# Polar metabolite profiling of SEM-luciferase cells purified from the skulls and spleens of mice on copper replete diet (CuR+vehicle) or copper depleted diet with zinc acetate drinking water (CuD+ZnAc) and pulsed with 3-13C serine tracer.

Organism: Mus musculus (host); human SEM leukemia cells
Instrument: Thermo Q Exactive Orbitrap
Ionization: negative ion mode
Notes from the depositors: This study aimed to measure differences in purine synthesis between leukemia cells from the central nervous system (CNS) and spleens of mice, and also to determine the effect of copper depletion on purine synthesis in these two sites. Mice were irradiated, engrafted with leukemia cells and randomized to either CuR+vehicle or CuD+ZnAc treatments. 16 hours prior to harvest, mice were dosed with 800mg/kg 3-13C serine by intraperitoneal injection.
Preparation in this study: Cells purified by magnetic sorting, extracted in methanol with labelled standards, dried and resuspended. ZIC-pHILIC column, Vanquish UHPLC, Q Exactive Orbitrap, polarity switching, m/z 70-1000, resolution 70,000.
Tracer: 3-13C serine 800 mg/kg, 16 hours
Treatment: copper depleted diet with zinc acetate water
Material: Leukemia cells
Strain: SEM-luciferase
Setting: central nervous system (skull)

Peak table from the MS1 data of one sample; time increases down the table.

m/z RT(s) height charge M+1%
188.940 94 5.1e5 - -
171.068 94 5.1e5 - -
166.958 94 3.5e5 - -
157.052 94 3.4e5 - -
135.971 94 2.8e5 - -
232.925 94 2.6e5 - -
154.948 94 1.7e5 - -
203.094 94 8.0e4 - -
132.057 95 9.8e5 - -
107.036 95 7.9e5 - -
148.052 95 5.9e5 - -
163.063 95 4.8e5 - -
121.052 95 4.6e5 - -
175.063 95 3.6e5 - -
134.036 95 3.4e5 - -
159.068 95 3.3e5 - -
133.052 95 3.1e5 - -
118.041 95 2.8e5 - -
162.068 95 2.4e5 - -
309.154 95 1.4e5 - -
133.041 95 9.4e4 - -
124.004 95 7.7e4 - -
224.166 95 6.8e4 - -
229.995 96 8.0e4 - -
228.994 97 9.6e4 - -
226.997 99 3.4e5 - -
184.992 99 9.1e4 - -
747.522 100 8.0e5 - -
773.539 100 2.6e5 - -
911.569 100 2.5e5 - -
462.258 100 1.6e5 - -
810.534 101 1.2e6 1 65
834.533 101 9.5e5 - -
883.540 101 9.5e5 1 64
131.072 101 1.5e5 - -
186.114 101 1.5e5 - -
786.535 102 2.0e6 1 53
750.550 102 1.8e6 - -
812.549 102 8.8e5 1 56
835.537 102 8.2e5 1 68
